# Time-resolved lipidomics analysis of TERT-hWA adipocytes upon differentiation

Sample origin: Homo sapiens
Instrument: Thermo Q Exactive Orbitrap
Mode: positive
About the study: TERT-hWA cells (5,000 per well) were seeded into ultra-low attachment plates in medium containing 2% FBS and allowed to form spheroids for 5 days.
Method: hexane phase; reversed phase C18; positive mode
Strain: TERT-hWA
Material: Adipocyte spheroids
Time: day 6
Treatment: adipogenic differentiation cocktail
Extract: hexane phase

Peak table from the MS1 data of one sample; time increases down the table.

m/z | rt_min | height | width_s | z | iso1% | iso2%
310.2744 | 1.57 | 4.1e4 | 11 | - | - | -
307.1904 | 1.57 | 2.3e4 | 26 | - | - | -
378.3216 | 1.61 | 7.9e4 | 11 | - | - | -
289.1779 | 1.61 | 6.0e4 | 11 | - | - | -
340.2849 | 1.61 | 3.9e4 | 26 | - | - | -
281.2109 | 1.61 | 2.8e4 | 70 | - | - | -
368.3163 | 1.61 | 2.8e4 | 26 | - | - | -
354.3003 | 1.61 | 2.5e4 | 11 | - | - | -
513.3228 | 1.61 | 1.8e4 | 40 | - | - | -
335.1256 | 1.66 | 1.9e5 | 11 | - | - | -
356.2797 | 1.66 | 8.7e4 | 29 | 1 | 18 | -
251.2006 | 1.66 | 6.9e4 | 16 | - | - | -
372.2748 | 1.66 | 6.4e4 | 19 | - | - | -
573.4091 | 1.66 | 2.9e4 | 11 | - | - | -
470.3334 | 1.66 | 2.1e4 | 16 | - | - | -
280.1911 | 1.66 | 1.9e4 | 21 | - | - | -
412.3065 | 1.66 | 1.7e4 | 19 | - | - | -
285.3346 | 1.66 | 1.7e4 | 26 | - | - | -
529.3830 | 1.70 | 7.2e4 | 13 | 2 | 61 | -
551.3963 | 1.70 | 5.4e4 | 13 | - | - | -
286.2743 | 1.70 | 4.0e4 | 43 | - | - | -
251.7336 | 1.70 | 2.1e4 | 11 | - | - | -
507.3698 | 1.74 | 1.3e5 | 16 | 2 | 55 | -
314.3055 | 1.74 | 5.4e4 | 19 | - | - | -
463.3433 | 1.79 | 2.3e5 | 16 | 2 | 46 | -
485.3567 | 1.79 | 2.1e5 | 13 | 2 | 52 | -
492.3172 | 1.79 | 1.1e5 | 13 | - | - | -
368.2926 | 1.79 | 1.0e5 | 13 | - | - | -
269.2110 | 1.79 | 8.9e4 | 13 | - | - | -
464.2862 | 1.79 | 7.9e4 | 11 | - | - | -
340.2612 | 1.79 | 7.6e4 | 13 | - | - | -
289.2164 | 1.79 | 5.3e4 | 24 | - | - | -
908.6521 | 1.79 | 4.3e4 | 16 | - | - | -
284.8377 | 1.79 | 3.7e4 | 139 | - | - | -
334.2741 | 1.79 | 3.7e4 | 16 | - | - | -
324.2015 | 1.79 | 3.5e4 | 46 | - | - | -
491.3748 | 1.79 | 3.3e4 | 11 | - | - | -
268.8647 | 1.79 | 3.2e4 | 129 | - | - | -
328.2848 | 1.79 | 2.8e4 | 168 | - | - | -
257.2113 | 1.79 | 2.3e4 | 19 | - | - | -
469.2965 | 1.79 | 1.5e4 | 21 | - | - | -
317.1153 | 1.83 | 2.1e5 | 11 | - | - | -
864.6265 | 1.83 | 1.1e5 | 16 | 1 | 47 | -
310.2017 | 1.83 | 1.1e5 | 11 | - | - | -
265.1439 | 1.83 | 1.1e5 | 13 | - | - | -
352.2486 | 1.83 | 9.9e4 | 13 | - | - | -
702.5004 | 1.83 | 6.0e4 | 16 | 1 | 31 | -
366.2642 | 1.83 | 5.6e4 | 16 | - | - | -
380.2800 | 1.83 | 5.0e4 | 13 | - | - | -
338.2327 | 1.83 | 4.8e4 | 32 | - | - | -
354.2642 | 1.83 | 4.5e4 | 11 | - | - | -
746.5270 | 1.83 | 4.4e4 | 13 | - | - | -
326.2330 | 1.83 | 4.2e4 | 13 | - | - | -
406.7845 | 1.83 | 3.2e4 | 168 | - | - | -
281.8430 | 1.83 | 2.3e4 | 29 | - | - | -
352.7843 | 1.83 | 2.1e4 | 61 | - | - | -
275.1242 | 1.83 | 2.1e4 | 13 | - | - | -
382.8374 | 1.83 | 1.9e4 | 91 | - | - | -
390.7992 | 1.83 | 1.8e4 | 16 | - | - | -
419.3170 | 1.88 | 2.6e5 | 16 | 2 | 49 | -
820.5999 | 1.88 | 2.2e5 | 16 | 1 | 34 | 14
281.1731 | 1.88 | 9.8e4 | 11 | - | - | -
306.8519 | 1.88 | 7.4e4 | 292 | - | - | -
276.2173 | 1.88 | 6.1e4 | 19 | - | - | -
321.2425 | 1.88 | 4.3e4 | 29 | - | - | -
336.8517 | 1.88 | 3.3e4 | 147 | - | - | -
430.3169 | 1.88 | 3.0e4 | 24 | - | - | -
302.2692 | 1.88 | 2.9e4 | 70 | - | - | -
374.7660 | 1.88 | 2.6e4 | 86 | - | - | -
338.2538 | 1.88 | 2.3e4 | 136 | - | - | -
440.3592 | 1.88 | 2.3e4 | 32 | - | - | -
294.1702 | 1.88 | 2.3e4 | 158 | - | - | -
326.8230 | 1.88 | 2.2e4 | 56 | - | - | -
272.1495 | 1.88 | 1.9e4 | 13 | - | - | -
432.7251 | 1.88 | 1.6e4 | 42 | - | - | -
266.8500 | 1.88 | 1.5e4 | 16 | - | - | -
444.3092 | 1.92 | 2.0e5 | 11 | - | - | -
273.1851 | 1.92 | 1.5e5 | 11 | 1 | 13 | -
658.4748 | 1.92 | 9.3e4 | 16 | 1 | 33 | -
318.2430 | 1.92 | 9.0e4 | 11 | - | - | -
397.3040 | 1.92 | 6.8e4 | 11 | - | - | -
339.2532 | 1.92 | 4.0e4 | 27 | - | - | -
393.2864 | 1.92 | 2.9e4 | 171 | - | - | -
408.7811 | 1.92 | 2.7e4 | 163 | - | - | -
374.3268 | 1.92 | 2.2e4 | 86 | - | - | -
565.3545 | 1.92 | 1.8e4 | 11 | - | - | -
352.8371 | 1.92 | 1.5e4 | 51 | - | - | -
386.2905 | 1.97 | 1.7e5 | 13 | 1 | 19 | -
614.4480 | 1.97 | 1.1e5 | 19 | 1 | 33 | -
275.2372 | 1.97 | 4.9e4 | 16 | - | - | -
444.3324 | 1.97 | 4.3e4 | 22 | - | - | -
488.3588 | 1.97 | 4.0e4 | 24 | - | - | -
396.3327 | 1.97 | 3.0e4 | 16 | - | - | -
335.2788 | 1.97 | 1.6e4 | 19 | - | - | -
570.4221 | 2.01 | 1.4e5 | 19 | 1 | 29 | -
277.2163 | 2.01 | 7.3e4 | 11 | - | - | -
300.9924 | 2.01 | 6.3e4 | 11 | - | - | -
338.3056 | 2.01 | 5.0e4 | 14 | - | - | -
400.3066 | 2.01 | 5.0e4 | 22 | - | - | -
372.3108 | 2.01 | 3.9e4 | 32 | - | - | -
520.3334 | 2.01 | 1.8e4 | 11 | - | - | -
526.3957 | 2.06 | 1.9e5 | 19 | 1 | 29 | -
331.2262 | 2.06 | 4.6e4 | 19 | - | - | -
352.3063 | 2.06 | 4.4e4 | 123 | - | - | -
766.5312 | 2.06 | 3.6e4 | 14 | - | - | -
310.2377 | 2.06 | 3.6e4 | 13 | - | - | -
672.5261 | 2.06 | 2.1e4 | 16 | - | - | -
482.3694 | 2.10 | 2.5e5 | 19 | 1 | 27 | -
322.2953 | 2.10 | 1.4e5 | 22 | 1 | 16 | -
722.5055 | 2.10 | 8.3e4 | 16 | 1 | 34 | -
291.2532 | 2.10 | 7.9e4 | 139 | - | - | -
291.1954 | 2.10 | 6.1e4 | 11 | - | - | -
309.2833 | 2.10 | 2.5e4 | 48 | - | - | -
354.8219 | 2.10 | 2.1e4 | 121 | - | - | -
360.2379 | 2.10 | 1.7e4 | 13 | - | - | -
312.2533 | 2.15 | 1.7e5 | 16 | - | - | -
299.1772 | 2.15 | 1.6e5 | 13 | 1 | 27 | -
678.4791 | 2.15 | 1.5e5 | 13 | 1 | 40 | -
390.2852 | 2.15 | 1.5e5 | 11 | - | - | -
264.2535 | 2.15 | 1.1e5 | 32 | - | - | -
316.2037 | 2.15 | 1.1e5 | 11 | - | - | -
362.2538 | 2.15 | 7.0e4 | 19 | - | - | -
253.2161 | 2.15 | 5.0e4 | 22 | - | - | -
367.2094 | 2.15 | 4.9e4 | 22 | - | - | -
560.3797 | 2.15 | 2.3e4 | 11 | - | - | -
285.9641 | 2.15 | 2.2e4 | 64 | - | - | -
543.3411 | 2.15 | 2.1e4 | 13 | - | - | -
428.3378 | 2.15 | 1.8e4 | 13 | - | - | -
421.3175 | 2.15 | 1.6e4 | 35 | - | - | -
368.2797 | 2.19 | 1.8e5 | 13 | 1 | 24 | -
374.2692 | 2.19 | 1.6e5 | 8 | - | - | -
261.2426 | 2.19 | 1.5e5 | 19 | 1 | 16 | -
340.2484 | 2.19 | 1.3e5 | 13 | - | - | -
329.2111 | 2.19 | 1.3e5 | 8 | - | - | -
434.1701 | 2.19 | 8.8e4 | 24 | 1 | 32 | -
278.2691 | 2.19 | 8.6e4 | 19 | - | - | -
374.2899 | 2.19 | 8.0e4 | 11 | - | - | -
389.1120 | 2.19 | 6.0e4 | 30 | - | - | -
267.1597 | 2.19 | 5.4e4 | 27 | - | - | -
466.3745 | 2.19 | 5.3e4 | 21 | - | - | -
283.1904 | 2.19 | 4.9e4 | 11 | - | - | -
293.1747 | 2.19 | 4.4e4 | 19 | - | - | -
364.8106 | 2.19 | 4.0e4 | 168 | - | - | -
298.2743 | 2.19 | 3.1e4 | 38 | - | - | -
516.3538 | 2.19 | 2.8e4 | 13 | - | - | -
283.2260 | 2.19 | 2.7e4 | 168 | - | - | -
388.2693 | 2.19 | 2.4e4 | 16 | - | - | -
344.7928 | 2.19 | 1.8e4 | 46 | - | - | -
412.3062 | 2.19 | 1.8e4 | 13 | - | - | -
585.4764 | 2.19 | 1.6e4 | 16 | - | - | -
394.3166 | 2.24 | 2.4e5 | 19 | 1 | 24 | -
422.3479 | 2.24 | 1.3e5 | 19 | 1 | 19 | -
432.1963 | 2.24 | 8.2e4 | 11 | - | - | -
376.2849 | 2.24 | 5.0e4 | 19 | - | - | -
352.8245 | 2.24 | 3.2e4 | 142 | - | - | -
716.5158 | 2.24 | 2.9e4 | 11 | - | - | -
300.8224 | 2.24 | 2.7e4 | 136 | - | - | -
283.1490 | 2.24 | 2.3e4 | 27 | - | - | -
378.8388 | 2.24 | 1.9e4 | 86 | - | - | -
406.8362 | 2.24 | 1.9e4 | 24 | - | - | -
350.2903 | 2.28 | 7.5e4 | 19 | - | - | -
325.2365 | 2.28 | 5.6e4 | 11 | - | - | -
279.1954 | 2.28 | 5.0e4 | 8 | - | - | -
498.4001 | 2.28 | 3.1e4 | 24 | - | - | -
296.8628 | 2.28 | 2.9e4 | 136 | - | - | -
286.8340 | 2.28 | 2.6e4 | 118 | - | - | -
542.4268 | 2.28 | 2.5e4 | 11 | - | - | -
472.8271 | 2.28 | 1.9e4 | 115 | - | - | -
425.2149 | 2.32 | 2.0e5 | 11 | - | - | -
378.3216 | 2.32 | 1.6e5 | 19 | 1 | 23 | -
404.8391 | 2.32 | 2.6e4 | 131 | - | - | -
541.4509 | 2.32 | 2.4e4 | 27 | - | - | -
346.0097 | 2.32 | 2.3e4 | 131 | - | - | -
281.8429 | 2.32 | 1.7e4 | 24 | - | - | -
530.4054 | 2.37 | 1.3e5 | 16 | 1 | 30 | -
318.2639 | 2.37 | 7.3e4 | 8 | - | - | -
628.4634 | 2.37 | 7.0e4 | 11 | - | - | -
429.3190 | 2.37 | 6.7e4 | 16 | - | - | -
334.2952 | 2.37 | 5.8e4 | 30 | - | - | -
407.3366 | 2.37 | 5.1e4 | 14 | - | - | -
348.8254 | 2.37 | 4.6e4 | 155 | - | - | -
362.8660 | 2.37 | 3.6e4 | 142 | - | - | -
454.3743 | 2.37 | 2.5e4 | 14 | - | - | -
365.8157 | 2.37 | 2.2e4 | 56 | - | - | -
287.2219 | 2.42 | 1.2e5 | 30 | 1 | 24 | -
378.2853 | 2.42 | 9.2e4 | 16 | - | - | -
278.8935 | 2.42 | 8.4e4 | 219 | - | - | -
323.2216 | 2.42 | 8.0e4 | 19 | - | - | -
463.3431 | 2.42 | 3.5e4 | 11 | - | - | -
507.3303 | 2.42 | 2.7e4 | 11 | - | - | -
406.3166 | 2.42 | 2.6e4 | 11 | - | - | -
368.8223 | 2.42 | 2.3e4 | 24 | - | - | -
340.2119 | 2.42 | 2.0e4 | 38 | - | - | -
258.2428 | 2.42 | 1.8e4 | 19 | - | - | -
454.3279 | 2.42 | 1.7e4 | 32 | - | - | -
457.2778 | 2.42 | 1.7e4 | 27 | - | - | -
305.2688 | 2.46 | 1.1e5 | 16 | - | - | -
584.4375 | 2.46 | 1.1e5 | 14 | - | - | -
463.3033 | 2.46 | 4.1e4 | 16 | - | - | -
385.2926 | 2.46 | 3.7e4 | 14 | - | - | -
376.3424 | 2.46 | 3.3e4 | 27 | - | - | -
410.3478 | 2.46 | 3.1e4 | 19 | - | - | -
273.2232 | 2.46 | 2.7e4 | 14 | - | - | -
293.2476 | 2.46 | 2.5e4 | 51 | - | - | -
366.3217 | 2.46 | 2.0e4 | 24 | - | - | -
340.2485 | 2.51 | 2.4e5 | 16 | 1 | 16 | -
332.2797 | 2.51 | 1.9e5 | 27 | - | - | -
397.2950 | 2.51 | 1.5e5 | 16 | 1 | 25 | -
540.4114 | 2.51 | 1.5e5 | 14 | - | - | -
309.2042 | 2.51 | 8.7e4 | 19 | - | - | -
305.2111 | 2.51 | 6.1e4 | 16 | - | - | -
419.2772 | 2.51 | 6.0e4 | 16 | - | - | -
348.2746 | 2.51 | 3.7e4 | 30 | - | - | -
419.3168 | 2.51 | 3.3e4 | 22 | - | - | -
294.8783 | 2.51 | 3.0e4 | 139 | - | - | -
284.9614 | 2.51 | 2.8e4 | 139 | - | - | -
295.9568 | 2.51 | 2.6e4 | 123 | - | - | -
350.3059 | 2.51 | 2.1e4 | 51 | - | - | -
318.2429 | 2.51 | 2.0e4 | 49 | - | - | -
271.1539 | 2.51 | 2.0e4 | 14 | - | - | -
329.3610 | 2.51 | 1.7e4 | 32 | - | - | -
513.3223 | 2.51 | 1.6e4 | 19 | - | - | -
308.2221 | 2.55 | 1.7e5 | 8 | - | - | -
265.1803 | 2.55 | 7.2e4 | 11 | - | - | -
311.2212 | 2.55 | 6.1e4 | 14 | - | - | -
341.2666 | 2.55 | 5.4e4 | 19 | - | - | -
353.2680 | 2.55 | 4.1e4 | 22 | - | - | -
291.2318 | 2.55 | 4.0e4 | 24 | - | - | -
396.3113 | 2.55 | 3.6e4 | 11 | - | - | -
321.2062 | 2.55 | 2.0e4 | 14 | - | - | -
326.8233 | 2.55 | 1.8e4 | 22 | - | - | -
390.7989 | 2.55 | 1.7e4 | 35 | - | - | -
480.3537 | 2.60 | 8.0e4 | 158 | - | - | -
375.2509 | 2.60 | 7.4e4 | 19 | - | - | -
289.2375 | 2.60 | 5.6e4 | 11 | - | - | -
397.2014 | 2.60 | 5.1e4 | 11 | - | - | -
306.2641 | 2.60 | 5.0e4 | 16 | - | - | -
258.9804 | 2.60 | 3.2e4 | 166 | - | - | -
259.1232 | 2.60 | 3.0e4 | 168 | - | - | -
267.2319 | 2.60 | 2.1e4 | 68 | - | - | -
360.2299 | 2.64 | 2.5e5 | 11 | - | - | -
354.3005 | 2.64 | 2.3e5 | 16 | 1 | 28 | -
496.3849 | 2.64 | 1.9e5 | 14 | - | - | -
326.2691 | 2.64 | 1.7e5 | 19 | 1 | 19 | -
331.2244 | 2.64 | 1.4e5 | 16 | 1 | 19 | -
688.5213 | 2.64 | 1.0e5 | 16 | 1 | 39 | -
444.3238 | 2.64 | 9.9e4 | 11 | - | - | -
330.3004 | 2.64 | 6.2e4 | 51 | - | - | -
352.2484 | 2.64 | 4.8e4 | 19 | - | - | -
285.2426 | 2.64 | 4.3e4 | 43 | - | - | -
702.5370 | 2.64 | 4.1e4 | 172 | - | - | -
560.4165 | 2.64 | 3.1e4 | 16 | - | - | -
526.3965 | 2.64 | 2.7e4 | 11 | - | - | -
570.4235 | 2.64 | 2.4e4 | 14 | - | - | -
302.2692 | 2.64 | 2.4e4 | 62 | - | - | -
335.2793 | 2.64 | 2.3e4 | 22 | - | - | -
491.3747 | 2.64 | 2.2e4 | 16 | - | - | -
368.8098 | 2.64 | 2.1e4 | 99 | - | - | -
275.1241 | 2.64 | 1.7e4 | 27 | - | - | -
644.4952 | 2.69 | 1.4e5 | 16 | - | - | -
486.3433 | 2.69 | 6.4e4 | 14 | - | - | -
311.2947 | 2.69 | 3.5e4 | 11 | - | - | -
372.3112 | 2.69 | 2.1e4 | 29 | - | - | -
329.3245 | 2.69 | 2.0e4 | 46 | - | - | -
370.3318 | 2.69 | 1.9e4 | 41 | - | - | -
452.3584 | 2.74 | 2.3e5 | 14 | 1 | 27 | -
356.3526 | 2.74 | 6.2e4 | 171 | - | - | -
299.2220 | 2.74 | 5.7e4 | 11 | - | - | -
342.3005 | 2.74 | 5.7e4 | 160 | - | - | -
516.3903 | 2.74 | 5.2e4 | 19 | - | - | -
396.7554 | 2.74 | 1.5e4 | 32 | - | - | -
600.4690 | 2.78 | 2.1e5 | 16 | 1 | 30 | -
287.1545 | 2.78 | 3.8e4 | 276 | - | - | -
659.5141 | 2.78 | 2.6e4 | 86 | - | - | -
442.3170 | 2.82 | 6.3e4 | 16 | - | - | -
472.3641 | 2.82 | 5.9e4 | 24 | - | - | -
428.3376 | 2.82 | 5.1e4 | 22 | - | - | -
438.3437 | 2.82 | 4.0e4 | 19 | - | - | -
418.3534 | 2.82 | 3.8e4 | 14 | - | - | -
283.1906 | 2.82 | 3.0e4 | 24 | - | - | -
470.3497 | 2.82 | 2.3e4 | 24 | - | - | -
408.3325 | 2.87 | 2.5e5 | 13 | 1 | 24 | -
436.3640 | 2.87 | 5.2e4 | 13 | - | - | -
554.4271 | 2.87 | 4.2e4 | 11 | - | - | -
615.4879 | 2.87 | 3.9e4 | 83 | - | - | -
380.1989 | 2.87 | 2.4e4 | 80 | - | - | -
315.2318 | 2.87 | 2.3e4 | 16 | - | - | -
388.2705 | 2.91 | 1.9e5 | 8 | - | - | -
402.3582 | 2.91 | 1.2e5 | 19 | 1 | 28 | -
648.4688 | 2.91 | 8.8e4 | 13 | - | - | -
321.2424 | 2.91 | 7.2e4 | 11 | - | - | -
412.3425 | 2.91 | 6.2e4 | 16 | - | - | -
384.3112 | 2.91 | 5.6e4 | 19 | - | - | -
378.3008 | 2.91 | 5.2e4 | 16 | - | - | -
588.4113 | 2.91 | 4.8e4 | 16 | - | - | -
521.3281 | 2.91 | 1.9e4 | 27 | - | - | -
372.3475 | 2.96 | 1.5e5 | 16 | 1 | 21 | -
398.2905 | 2.96 | 6.5e4 | 13 | - | - | -
510.4006 | 2.96 | 6.1e4 | 13 | - | - | -
426.3224 | 2.96 | 4.2e4 | 13 | - | - | -
432.8380 | 2.96 | 1.7e4 | 19 | - | - | -
570.4582 | 3.00 | 2.1e5 | 185 | 1 | 29 | -
392.3372 | 3.00 | 7.4e4 | 16 | - | - | -
544.3853 | 3.00 | 6.8e4 | 11 | - | - | -
416.3012 | 3.00 | 3.9e4 | 29 | - | - | -
332.3313 | 3.00 | 3.1e4 | 102 | - | - | -
338.8489 | 3.00 | 2.0e4 | 129 | - | - | -
430.3168 | 3.05 | 2.0e5 | 11 | - | - | -
604.4426 | 3.05 | 1.8e5 | 11 | 1 | 36 | -
508.1893 | 3.05 | 1.6e5 | 27 | - | - | -
323.2217 | 3.05 | 1.1e5 | 11 | - | - | -
402.2855 | 3.05 | 1.1e5 | 11 | - | - | -
386.2905 | 3.05 | 8.5e4 | 16 | - | - | -
428.3740 | 3.05 | 2.3e4 | 19 | - | - | -
324.8084 | 3.05 | 2.1e4 | 150 | - | - | -
350.2907 | 3.05 | 2.1e4 | 16 | - | - | -
485.1130 | 3.05 | 2.0e4 | 16 | - | - | -
394.2595 | 3.05 | 1.8e4 | 21 | - | - | -
530.3486 | 3.09 | 1.7e5 | 13 | 1 | 32 | -
306.2429 | 3.09 | 1.4e5 | 11 | - | - | -
480.1578 | 3.09 | 1.1e5 | 27 | - | - | -
463.1313 | 3.09 | 8.0e4 | 27 | 1 | 40 | -
466.3746 | 3.09 | 7.2e4 | 13 | - | - | -
502.3171 | 3.09 | 6.9e4 | 13 | - | - | -
450.3219 | 3.09 | 6.7e4 | 139 | 1 | 33 | -
366.2641 | 3.09 | 2.5e4 | 56 | - | - | -
346.2955 | 3.09 | 2.3e4 | 54 | - | - | -
746.5628 | 3.09 | 2.3e4 | 102 | - | - | -
326.3055 | 3.09 | 2.2e4 | 59 | - | - | -
321.2061 | 3.09 | 1.9e4 | 24 | - | - | -
454.3283 | 3.09 | 1.7e4 | 43 | - | - | -
500.3591 | 3.14 | 7.7e4 | 13 | - | - | -
376.1907 | 3.14 | 3.4e4 | 13 | - | - | -
348.2901 | 3.14 | 2.4e4 | 11 | - | - | -
422.8092 | 3.14 | 2.1e4 | 91 | - | - | -
285.2214 | 3.14 | 1.9e4 | 42 | - | - | -
272.1495 | 3.14 | 1.7e4 | 35 | - | - | -
402.3221 | 3.14 | 1.6e4 | 24 | - | - | -
329.2453 | 3.18 | 1.9e5 | 13 | 1 | 18 | -
363.3107 | 3.18 | 1.2e5 | 16 | - | - | -
320.2798 | 3.18 | 1.1e5 | 13 | - | - | -
289.2526 | 3.18 | 1.0e5 | 13 | - | - | -
336.2902 | 3.18 | 9.8e4 | 19 | - | - | -
530.3694 | 3.18 | 7.4e4 | 13 | - | - | -
509.1898 | 3.18 | 6.8e4 | 27 | - | - | -
510.1866 | 3.18 | 3.8e4 | 24 | - | - | -
285.3348 | 3.18 | 3.0e4 | 77 | - | - | -
481.3570 | 3.18 | 2.3e4 | 129 | - | - | -
460.7836 | 3.18 | 2.1e4 | 66 | - | - | -
543.3413 | 3.18 | 2.0e4 | 27 | - | - | -
344.2798 | 3.18 | 1.7e4 | 24 | - | - | -
348.3110 | 3.22 | 9.7e4 | 13 | - | - | -
313.2139 | 3.22 | 5.8e4 | 24 | - | - | -
481.1583 | 3.22 | 4.1e4 | 27 | - | - | -
328.0817 | 3.22 | 2.7e4 | 118 | - | - | -
297.2792 | 3.22 | 2.2e4 | 24 | - | - | -
274.1650 | 3.22 | 2.1e4 | 88 | - | - | -
269.1749 | 3.22 | 2.0e4 | 66 | - | - | -
319.2846 | 3.27 | 2.4e5 | 16 | 1 | 19 | -
456.3327 | 3.27 | 9.7e4 | 11 | - | - | -
358.2955 | 3.27 | 9.2e4 | 11 | - | - | -
422.3481 | 3.27 | 8.5e4 | 13 | - | - | -
365.3460 | 3.27 | 7.6e4 | 19 | - | - | -
313.2375 | 3.27 | 7.5e4 | 8 | - | - | -
452.3375 | 3.27 | 6.7e4 | 180 | - | - | -
273.2212 | 3.27 | 4.7e4 | 37 | - | - | -
341.2668 | 3.27 | 3.4e4 | 13 | - | - | -
392.7960 | 3.27 | 2.4e4 | 131 | - | - | -
298.2377 | 3.27 | 2.2e4 | 64 | - | - | -
280.2484 | 3.27 | 2.0e4 | 107 | - | - | -
360.2086 | 3.27 | 1.9e4 | 32 | - | - | -
378.3373 | 3.27 | 1.8e4 | 21 | - | - | -
253.1801 | 3.31 | 1.2e5 | 24 | - | - | -
432.3691 | 3.31 | 7.1e4 | 19 | - | - | -
352.3214 | 3.31 | 4.7e4 | 24 | - | - | -
409.2929 | 3.31 | 3.2e4 | 13 | - | - | -
311.2561 | 3.36 | 1.1e5 | 53 | - | - | -
346.8804 | 3.36 | 5.2e4 | 303 | - | - | -
451.3255 | 3.36 | 2.1e4 | 32 | - | - | -
418.3170 | 3.40 | 1.9e5 | 13 | 1 | 26 | -
390.2856 | 3.40 | 1.3e5 | 8 | - | - | -
356.3163 | 3.40 | 5.0e4 | 29 | - | - | -
298.2453 | 3.40 | 2.5e4 | 16 | - | - | -
329.3610 | 3.40 | 2.4e4 | 34 | - | - | -
401.4106 | 3.40 | 2.3e4 | 61 | - | - | -
295.2632 | 3.40 | 2.2e4 | 37 | - | - | -
427.2459 | 3.40 | 2.0e4 | 45 | - | - | -
267.1593 | 3.40 | 2.0e4 | 48 | - | - | -
254.8240 | 3.40 | 1.6e4 | 21 | - | - | -
448.3642 | 3.45 | 1.4e5 | 8 | - | - | -
412.3063 | 3.45 | 9.4e4 | 13 | - | - | -
390.3004 | 3.45 | 7.6e4 | 8 | - | - | -
500.3952 | 3.45 | 6.4e4 | 13 | - | - | -
466.4109 | 3.45 | 4.2e4 | 40 | - | - | -
334.8371 | 3.45 | 3.2e4 | 126 | - | - | -
291.1955 | 3.45 | 2.9e4 | 11 | - | - | -
406.3527 | 3.45 | 2.6e4 | 24 | - | - | -
342.3369 | 3.45 | 2.5e4 | 69 | - | - | -
373.0698 | 3.45 | 2.0e4 | 152 | - | - | -
254.1965 | 3.45 | 1.8e4 | 21 | - | - | -
